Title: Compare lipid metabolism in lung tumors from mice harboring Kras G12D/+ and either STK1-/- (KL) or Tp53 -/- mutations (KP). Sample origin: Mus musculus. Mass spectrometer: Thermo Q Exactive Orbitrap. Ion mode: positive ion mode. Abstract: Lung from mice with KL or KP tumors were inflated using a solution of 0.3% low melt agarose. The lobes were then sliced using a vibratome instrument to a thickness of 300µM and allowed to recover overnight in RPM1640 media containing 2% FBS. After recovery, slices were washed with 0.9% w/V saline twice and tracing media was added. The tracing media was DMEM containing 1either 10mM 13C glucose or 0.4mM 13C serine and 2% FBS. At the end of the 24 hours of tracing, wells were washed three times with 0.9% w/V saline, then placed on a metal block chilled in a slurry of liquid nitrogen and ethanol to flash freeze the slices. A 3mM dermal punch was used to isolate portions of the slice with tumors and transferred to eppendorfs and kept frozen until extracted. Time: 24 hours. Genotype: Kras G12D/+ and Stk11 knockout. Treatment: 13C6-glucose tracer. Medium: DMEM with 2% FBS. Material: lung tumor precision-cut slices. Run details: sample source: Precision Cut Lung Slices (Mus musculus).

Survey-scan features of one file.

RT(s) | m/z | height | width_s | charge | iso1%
778 | 831.695 | 2.9e7 | 6 | 1 | 49
779 | 661.551 | 3.1e8 | 5 | 1 | 42
779 | 658.541 | 2.7e8 | 5 | 1 | 45
779 | 616.530 | 5.9e7 | 5 | 1 | 41
779 | 644.524 | 4.5e7 | 5 | 1 | 39
779 | 641.514 | 3.9e7 | 5 | 1 | 43
779 | 773.653 | 2.3e7 | 6 | - | -
779 | 626.514 | 1.9e7 | 5 | 1 | 40
779 | 623.504 | 1.8e7 | 5 | 1 | 49
779 | 666.506 | 1.5e7 | 5 | 1 | 44
780 | 787.670 | 4.6e7 | 7 | 1 | 50
781 | 920.771 | 2.1e8 | 13 | 1 | 64
781 | 814.632 | 7.9e7 | 8 | 1 | 49
781 | 970.787 | 3.0e7 | 14 | 1 | 73
781 | 817.642 | 1.6e7 | 8 | 1 | 43
783 | 799.669 | 1.0e8 | 12 | 1 | 52
783 | 870.755 | 1.6e7 | 15 | - | -
784 | 837.685 | 3.3e7 | 8 | 1 | 55
784 | 634.541 | 3.6e8 | 5 | 1 | 42
784 | 637.551 | 3.0e8 | 5 | 1 | 40
784 | 617.514 | 1.0e8 | 5 | 1 | 40
784 | 620.524 | 8.1e7 | 5 | 1 | 38
784 | 599.504 | 5.8e7 | 6 | 1 | 45
784 | 602.514 | 4.5e7 | 5 | 1 | 37
784 | 639.496 | 2.5e7 | 5 | 1 | 41
784 | 642.506 | 2.2e7 | 5 | 1 | 38
785 | 822.601 | 1.9e7 | 6 | 1 | 62
786 | 746.606 | 7.8e7 | 6 | 1 | 48
786 | 644.598 | 5.5e7 | 7 | 1 | 49
786 | 684.557 | 6.9e7 | 6 | 1 | 44
786 | 687.567 | 5.3e7 | 6 | 1 | 43
786 | 626.587 | 4.3e7 | 6 | 1 | 49
786 | 864.648 | 2.3e7 | 7 | 1 | 54
786 | 537.488 | 1.5e7 | 6 | 1 | 37
788 | 610.541 | 3.6e8 | 6 | 1 | 42
788 | 613.551 | 3.0e8 | 6 | 1 | 39
788 | 575.504 | 2.7e8 | 6 | 1 | 41
788 | 840.648 | 2.2e7 | 10 | 1 | 55
788 | 618.506 | 1.7e7 | 5 | 1 | 32
788 | 593.515 | 1.6e7 | 6 | 1 | 45
788 | 578.514 | 2.0e8 | 6 | 1 | 38
788 | 615.496 | 2.4e7 | 5 | 1 | 42
788 | 822.637 | 1.6e7 | 11 | - | -
790 | 816.695 | 2.0e7 | 7 | 1 | 75
791 | 748.622 | 7.3e7 | 7 | 1 | 47
791 | 730.575 | 4.4e7 | 6 | 1 | 43
792 | 660.557 | 1.3e8 | 5 | 1 | 44
792 | 663.567 | 1.2e8 | 5 | 1 | 40
792 | 780.591 | 7.6e7 | 10 | 1 | 47
792 | 643.530 | 2.5e7 | 5 | 1 | 40
792 | 646.540 | 2.3e7 | 5 | 1 | 43
793 | 824.653 | 9.1e7 | 6 | 1 | 55
793 | 825.684 | 1.4e7 | 6 | 1 | 57
795 | 639.566 | 5.9e7 | 5 | 1 | 39
795 | 636.556 | 1.1e8 | 5 | 1 | 43
795 | 601.519 | 4.9e7 | 5 | 1 | 42
795 | 804.591 | 1.6e7 | 5 | 1 | 52
796 | 774.638 | 3.3e7 | 5 | 1 | 43
796 | 604.529 | 2.4e7 | 5 | 1 | 36
796 | 809.651 | 1.8e7 | 4 | 1 | 50
797 | 787.669 | 1.0e9 | 4 | 1 | 51
799 | 1600.347 | 3.5e7 | 5 | 1 | 103
800 | 771.638 | 1.6e7 | 11 | 1 | 44
801 | 813.685 | 2.8e9 | 11 | 1 | 53
801 | 1626.362 | 1.3e8 | 5 | 1 | 104
801 | 822.740 | 1.7e7 | 9 | 1 | 52
803 | 835.666 | 3.5e7 | 16 | 1 | 53
805 | 866.664 | 1.6e7 | 7 | 1 | 53
807 | 896.771 | 2.4e8 | 14 | 1 | 64
808 | 551.504 | 5.4e8 | 6 | 1 | 39
808 | 586.541 | 2.3e8 | 6 | 1 | 42
808 | 589.551 | 2.1e8 | 6 | 1 | 38
808 | 564.547 | 3.6e7 | 6 | 1 | 58
808 | 578.594 | 2.3e7 | 5 | 1 | 46
808 | 580.601 | 2.2e7 | 5 | 1 | 30
808 | 572.524 | 2.0e7 | 6 | 1 | 32
808 | 601.591 | 2.0e7 | 5 | 1 | 22
808 | 569.514 | 2.0e7 | 6 | 1 | 35
808 | 576.587 | 1.9e7 | 6 | 1 | 61
808 | 599.584 | 1.7e7 | 6 | 1 | 48
808 | 603.599 | 1.7e7 | 4 | 1 | 34
808 | 591.496 | 1.6e7 | 6 | 1 | 44
808 | 554.514 | 4.8e8 | 6 | 1 | 34
808 | 566.554 | 4.2e7 | 6 | 1 | 48
808 | 568.560 | 3.8e7 | 6 | 1 | 30
808 | 562.540 | 2.6e7 | 6 | - | -
808 | 570.567 | 1.8e7 | 6 | 1 | 32
808 | 563.544 | 1.8e7 | 6 | - | -
808 | 574.581 | 1.5e7 | 6 | - | -
810 | 509.493 | 4.8e7 | 5 | 1 | 35
811 | 527.504 | 3.0e7 | 6 | 1 | 34
811 | 816.648 | 2.2e7 | 10 | 1 | 56
811 | 544.531 | 1.6e7 | 5 | 1 | 33
812 | 620.598 | 3.4e7 | 6 | 1 | 44
813 | 839.700 | 1.2e8 | 7 | 1 | 55
813 | 850.786 | 1.0e8 | 20 | 1 | 56
813 | 602.587 | 3.1e7 | 5 | 1 | 40
813 | 974.751 | 2.2e7 | 5 | 1 | 60
813 | 900.802 | 1.9e7 | 15 | 1 | 68
815 | 642.546 | 2.2e8 | 6 | 1 | 45
815 | 625.519 | 6.2e7 | 5 | 1 | 42
815 | 852.792 | 1.8e7 | 18 | - | -
817 | 577.519 | 2.2e8 | 6 | 1 | 39
817 | 612.557 | 1.8e8 | 6 | 1 | 40
817 | 789.685 | 1.6e8 | 6 | 1 | 53
817 | 580.529 | 1.6e8 | 6 | 1 | 38
817 | 615.567 | 1.3e8 | 6 | 1 | 41
817 | 668.595 | 3.1e7 | 5 | 1 | 45
817 | 842.664 | 2.5e7 | 9 | 1 | 54
817 | 646.613 | 3.8e8 | 6 | 1 | 47
817 | 628.603 | 3.2e8 | 6 | 1 | 47
817 | 665.582 | 2.4e7 | 6 | 1 | 41
820 | 535.509 | 3.0e7 | 7 | 1 | 38
820 | 570.546 | 2.4e7 | 7 | - | -
820 | 553.519 | 2.3e7 | 8 | 1 | 31
821 | 815.700 | 6.2e8 | 8 | 1 | 53
821 | 801.685 | 2.6e8 | 8 | 1 | 53
822 | 618.546 | 1.9e8 | 6 | 1 | 47
822 | 601.519 | 1.1e8 | 6 | 1 | 42
822 | 686.572 | 6.0e7 | 6 | 1 | 46
822 | 689.582 | 2.1e7 | 6 | 1 | 46
822 | 837.682 | 1.8e7 | 8 | 1 | 47
824 | 627.535 | 2.0e8 | 6 | 1 | 44
824 | 609.524 | 2.4e7 | 6 | 1 | 40
824 | 644.562 | 6.2e8 | 6 | 1 | 47
825 | 649.516 | 5.7e7 | 6 | 1 | 47
825 | 827.700 | 4.3e7 | 14 | 1 | 53
825 | 666.640 | 2.6e7 | 6 | 1 | 49
825 | 850.633 | 1.9e7 | 6 | 1 | 47
827 | 946.786 | 8.6e7 | 19 | 1 | 66
827 | 740.677 | 2.6e7 | 10 | 1 | 49
827 | 594.546 | 1.8e7 | 6 | 1 | 39
828 | 662.572 | 1.4e8 | 6 | 1 | 44
828 | 645.546 | 3.0e7 | 6 | 1 | 43
828 | 665.582 | 3.0e7 | 7 | 1 | 39
828 | 892.679 | 2.5e7 | 7 | 1 | 54
830 | 620.562 | 2.4e8 | 5 | 1 | 44
830 | 603.535 | 1.9e8 | 7 | 1 | 44
830 | 625.517 | 3.4e7 | 6 | 1 | 42
830 | 585.524 | 2.2e7 | 6 | 1 | 41
831 | 868.680 | 2.2e7 | 9 | 1 | 57
831 | 670.577 | 1.6e7 | 6 | 1 | 46
832 | 872.771 | 4.2e8 | 15 | 1 | 60
832 | 638.572 | 8.3e7 | 11 | 1 | 44
832 | 924.802 | 3.3e7 | 18 | 1 | 65
833 | 641.582 | 4.2e7 | 10 | 1 | 37
833 | 606.545 | 2.7e7 | 10 | 1 | 33
833 | 877.726 | 1.9e7 | 12 | 1 | 63
835 | 879.821 | 2.5e7 | 16 | 1 | 40
835 | 834.755 | 1.8e7 | 13 | 1 | 63
835 | 596.562 | 5.0e7 | 6 | 1 | 43
835 | 579.535 | 2.9e7 | 6 | 1 | 35
835 | 882.831 | 2.9e7 | 15 | 1 | 38
835 | 561.524 | 2.6e7 | 6 | 1 | 44
836 | 648.629 | 1.8e8 | 5 | 1 | 48
837 | 881.827 | 5.5e7 | 16 | - | -
837 | 878.817 | 4.1e7 | 15 | - | -
837 | 796.739 | 3.0e7 | 9 | 1 | 52
837 | 688.588 | 2.0e7 | 5 | 1 | 40
838 | 646.577 | 1.4e8 | 5 | 1 | 46
838 | 629.551 | 6.3e7 | 5 | 1 | 46
838 | 812.698 | 4.9e7 | 5 | 1 | 44
838 | 651.532 | 1.8e7 | 4 | 1 | 41
838 | 794.687 | 1.6e7 | 4 | 1 | 47
839 | 803.701 | 2.8e7 | 5 | 1 | 56
839 | 773.653 | 1.6e7 | 5 | 1 | 45
842 | 838.685 | 2.2e7 | 12 | - | -
843 | 815.701 | 2.2e9 | 9 | 1 | 53
844 | 1630.394 | 8.3e7 | 5 | 1 | 95
844 | 821.719 | 3.0e7 | 9 | 1 | 44
844 | 837.681 | 4.2e7 | 12 | - | -
848 | 841.715 | 7.9e7 | 10 | 1 | 52
848 | 604.603 | 1.3e8 | 5 | 1 | 43
848 | 622.614 | 1.2e8 | 5 | 1 | 46
850 | 555.535 | 4.8e7 | 6 | 1 | 42
851 | 655.673 | 2.6e7 | 6 | 1 | 46
851 | 637.662 | 2.1e7 | 5 | 1 | 44
852 | 570.546 | 1.5e7 | 6 | 1 | 39
853 | 1296.252 | 2.8e7 | 5 | 1 | 102
853 | 648.629 | 6.8e8 | 7 | 1 | 46
853 | 630.619 | 5.9e8 | 7 | 1 | 46
853 | 670.611 | 3.9e7 | 12 | 1 | 48
855 | 1318.234 | 1.6e7 | 6 | 1 | 98
856 | 666.619 | 5.3e7 | 16 | 1 | 49
857 | 922.786 | 1.4e8 | 18 | 1 | 66
858 | 582.545 | 8.9e7 | 5 | 1 | 37
858 | 579.535 | 7.4e7 | 5 | 1 | 39
858 | 617.582 | 4.9e7 | 5 | 1 | 38
858 | 614.572 | 3.4e7 | 6 | 1 | 42
859 | 840.708 | 3.2e7 | 10 | - | -
861 | 537.525 | 2.7e8 | 6 | 1 | 39
861 | 555.535 | 1.8e8 | 6 | 1 | 40
861 | 577.517 | 3.2e7 | 6 | 1 | 38
862 | 572.562 | 1.3e8 | 6 | 1 | 38
862 | 844.679 | 1.9e7 | 16 | - | -
862 | 646.577 | 2.3e7 | 6 | 1 | 46
864 | 766.692 | 2.8e7 | 19 | 1 | 51
866 | 972.802 | 1.9e7 | 44 | - | -
867 | 674.645 | 2.7e7 | 6 | 1 | 48
867 | 656.634 | 1.9e7 | 6 | 1 | 43
867 | 870.695 | 1.6e7 | 11 | - | -
868 | 817.716 | 2.4e8 | 8 | 1 | 51
868 | 624.629 | 9.0e7 | 6 | 1 | 43
868 | 626.636 | 3.5e7 | 6 | 1 | 41
868 | 628.643 | 2.7e7 | 6 | 1 | 41
868 | 821.729 | 2.3e7 | 8 | 1 | 45
868 | 640.588 | 4.7e7 | 6 | 1 | 44
868 | 643.598 | 1.7e7 | 7 | 1 | 36
868 | 608.561 | 1.7e7 | 6 | 1 | 34
869 | 605.551 | 5.1e7 | 7 | 1 | 43
870 | 632.635 | 3.1e7 | 9 | 1 | 47
870 | 668.655 | 2.4e7 | 6 | 1 | 46
870 | 852.648 | 2.1e7 | 7 | 1 | 55
870 | 690.603 | 1.6e7 | 7 | 1 | 49
872 | 598.577 | 4.8e7 | 7 | 1 | 36
872 | 648.593 | 5.3e7 | 6 | 1 | 42
872 | 563.540 | 4.3e7 | 7 | 1 | 42
872 | 581.551 | 4.3e7 | 7 | 1 | 35
872 | 631.566 | 2.3e7 | 7 | 1 | 47
873 | 829.716 | 5.2e7 | 9 | 1 | 52
873 | 650.645 | 3.0e8 | 6 | 1 | 47
873 | 654.658 | 1.5e7 | 7 | 1 | 45
874 | 733.599 | 1.7e7 | 6 | 1 | 44
875 | 636.629 | 6.5e7 | 6 | 1 | 46
875 | 618.619 | 6.3e7 | 6 | 1 | 45
875 | 646.578 | 1.8e7 | 6 | 1 | 43
877 | 672.593 | 2.9e7 | 6 | 1 | 48
877 | 894.696 | 2.9e7 | 9 | 1 | 55
877 | 926.817 | 1.5e7 | 23 | - | -
881 | 898.785 | 3.0e8 | 19 | 1 | 62
881 | 903.741 | 1.5e7 | 18 | 1 | 62
881 | 877.805 | 3.8e7 | 27 | - | -
883 | 900.797 | 8.3e7 | 27 | - | -
883 | 876.802 | 6.4e7 | 28 | - | -
885 | 860.771 | 1.8e7 | 24 | 1 | 58
888 | 822.755 | 2.1e8 | 24 | 1 | 58
889 | 824.761 | 3.5e7 | 24 | - | -
889 | 685.599 | 2.3e7 | 6 | 1 | 40
889 | 680.583 | 1.5e7 | 6 | 1 | 42
889 | 683.593 | 1.4e7 | 6 | 1 | 63
893 | 901.804 | 3.7e7 | 23 | 1 | 32
893 | 922.786 | 6.5e7 | 20 | 1 | 64
897 | 638.645 | 2.5e7 | 6 | 1 | 46
897 | 896.771 | 3.8e8 | 17 | 1 | 64
898 | 866.724 | 2.7e7 | 19 | 1 | 60
898 | 901.726 | 2.3e7 | 17 | 1 | 59
898 | 949.805 | 1.9e7 | 34 | 1 | 45
900 | 792.708 | 1.2e8 | 10 | 1 | 54
904 | 843.731 | 7.1e7 | 11 | 1 | 49
905 | 650.645 | 6.3e8 | 8 | 1 | 48
905 | 632.634 | 5.8e8 | 7 | 1 | 46
905 | 672.626 | 3.1e7 | 8 | 1 | 44
905 | 1300.283 | 3.0e7 | 6 | 1 | 93
905 | 654.657 | 2.5e7 | 7 | 1 | 47
905 | 1322.265 | 2.2e7 | 6 | 1 | 83
905 | 636.647 | 2.2e7 | 7 | 1 | 44
905 | 638.654 | 2.0e7 | 7 | 1 | 37
912 | 676.660 | 2.8e7 | 6 | 1 | 49
912 | 658.650 | 2.2e7 | 6 | 1 | 45
913 | 830.664 | 1.8e7 | 7 | 1 | 50
914 | 634.650 | 3.9e7 | 7 | 1 | 47
918 | 898.786 | 1.1e8 | 17 | 1 | 63
918 | 916.739 | 3.0e7 | 12 | 1 | 63
919 | 882.792 | 3.6e7 | 18 | 1 | 62
922 | 876.802 | 6.4e7 | 18 | - | -
922 | 781.460 | 1.4e7 | 6 | 1 | 38
923 | 942.755 | 2.4e7 | 11 | - | -
923 | 872.712 | 2.4e7 | 12 | - | -
923 | 661.600 | 1.7e7 | 6 | 1 | 38
924 | 877.806 | 4.1e7 | 18 | 1 | 33
924 | 565.556 | 3.8e7 | 6 | 1 | 41
924 | 904.833 | 3.1e7 | 31 | 1 | 62
924 | 583.566 | 3.1e7 | 6 | 1 | 38
924 | 600.593 | 2.7e7 | 6 | 1 | 42
924 | 943.758 | 1.7e7 | 11 | 1 | 35
925 | 785.739 | 3.3e7 | 11 | 1 | 48
925 | 907.843 | 2.5e7 | 31 | - | -
925 | 884.806 | 1.8e7 | 21 | 1 | 56
930 | 672.727 | 2.7e7 | 7 | 1 | 38
930 | 666.707 | 2.7e7 | 7 | 1 | 50
930 | 652.661 | 2.7e8 | 7 | 1 | 48
930 | 656.674 | 6.5e7 | 7 | 1 | 48
930 | 668.714 | 3.2e7 | 7 | 1 | 55
930 | 660.687 | 2.5e7 | 7 | 1 | 42
930 | 664.700 | 1.9e7 | 7 | 1 | 58
934 | 892.739 | 6.8e7 | 25 | 1 | 66
934 | 692.634 | 1.6e7 | 18 | - | -
937 | 972.802 | 3.1e7 | 19 | - | -
939 | 973.805 | 2.1e7 | 20 | - | -
939 | 646.650 | 1.8e7 | 6 | 1 | 41
940 | 664.660 | 2.0e7 | 6 | 1 | 43
943 | 872.771 | 6.3e8 | 19 | 1 | 61
943 | 922.786 | 2.3e8 | 25 | 1 | 65
943 | 818.724 | 6.9e7 | 25 | 1 | 55
943 | 877.725 | 3.5e7 | 20 | 1 | 54
943 | 929.836 | 2.0e7 | 26 | 1 | 40
944 | 927.741 | 1.5e7 | 25 | - | -
948 | 928.833 | 2.9e7 | 27 | - | -
950 | 842.724 | 3.7e7 | 13 | 1 | 65
950 | 926.817 | 2.4e7 | 36 | - | -
954 | 927.821 | 1.5e7 | 34 | - | -
958 | 903.821 | 1.9e7 | 52 | - | -
959 | 902.818 | 3.0e7 | 54 | - | -
960 | 942.755 | 3.6e7 | 19 | 1 | 65
964 | 851.779 | 3.4e7 | 18 | - | -
967 | 868.739 | 8.2e7 | 17 | 1 | 61
967 | 853.725 | 3.7e7 | 19 | 1 | 58
967 | 848.771 | 8.6e8 | 19 | 1 | 59
967 | 925.805 | 3.2e7 | 40 | - | -
967 | 744.593 | 1.5e7 | 7 | 1 | 54
972 | 904.833 | 2.5e7 | 27 | 1 | 67
975 | 678.676 | 3.4e7 | 8 | 1 | 46
975 | 660.666 | 2.7e7 | 7 | 1 | 47
977 | 918.755 | 8.2e7 | 30 | 1 | 65
977 | 992.771 | 5.4e7 | 13 | 1 | 70
977 | 636.666 | 3.3e7 | 6 | - | -
979 | 637.669 | 1.4e7 | 7 | - | -
982 | 844.740 | 1.2e8 | 16 | 1 | 60
982 | 942.755 | 7.3e7 | 10 | 1 | 65
984 | 584.562 | 2.1e7 | 7 | 1 | 37
990 | 898.787 | 5.2e8 | 20 | 1 | 63
990 | 768.708 | 7.3e7 | 12 | 1 | 54
990 | 903.741 | 3.0e7 | 21 | 1 | 62
991 | 972.802 | 7.5e7 | 16 | - | -
991 | 974.810 | 2.0e7 | 17 | - | -
995 | 973.805 | 5.0e7 | 16 | - | -
997 | 968.771 | 7.8e7 | 22 | 1 | 71
1004 | 841.802 | 2.3e7 | 15 | 1 | 58
1012 | 918.755 | 1.1e8 | 14 | - | -
1012 | 920.762 | 2.3e7 | 13 | - | -
1014 | 919.758 | 6.5e7 | 14 | - | -
1015 | 874.787 | 7.7e8 | 21 | 1 | 61
1017 | 877.795 | 3.1e7 | 23 | - | -
1018 | 879.741 | 3.6e7 | 23 | 1 | 61
1022 | 718.650 | 2.1e7 | 19 | 1 | 55
1022 | 836.771 | 1.8e7 | 24 | - | -
1023 | 795.727 | 9.1e7 | 27 | - | -
1023 | 904.776 | 1.6e7 | 24 | 1 | 66
1024 | 794.724 | 1.6e8 | 28 | - | -
1024 | 796.730 | 2.6e7 | 27 | - | -
1027 | 873.695 | 1.8e7 | 14 | - | -
1028 | 868.740 | 2.9e8 | 15 | 1 | 60
1030 | 871.759 | 4.9e7 | 41 | 1 | 29
1031 | 944.771 | 1.3e8 | 29 | 1 | 68
1031 | 894.755 | 1.3e8 | 14 | 1 | 66
1038 | 924.802 | 1.3e8 | 34 | 1 | 66
1038 | 930.849 | 1.9e7 | 41 | 1 | 65
1045 | 948.802 | 1.1e8 | 19 | 1 | 68
1051 | 922.777 | 2.8e7 | 13 | 1 | 20
1051 | 974.817 | 2.2e7 | 40 | 1 | 67
1052 | 920.771 | 1.2e8 | 14 | 1 | 68
1056 | 930.791 | 1.6e7 | 15 | 1 | 67
1056 | 951.820 | 1.5e7 | 25 | - | -
1058 | 968.771 | 1.3e8 | 13 | 1 | 69
1058 | 900.802 | 1.0e8 | 17 | 1 | 63
1059 | 894.755 | 1.2e8 | 15 | 1 | 64
1059 | 820.739 | 5.2e7 | 15 | 1 | 60
1059 | 846.746 | 2.7e7 | 13 | 1 | 20
1059 | 668.634 | 1.4e7 | 16 | 1 | 47
1061 | 844.739 | 1.5e8 | 12 | 1 | 62
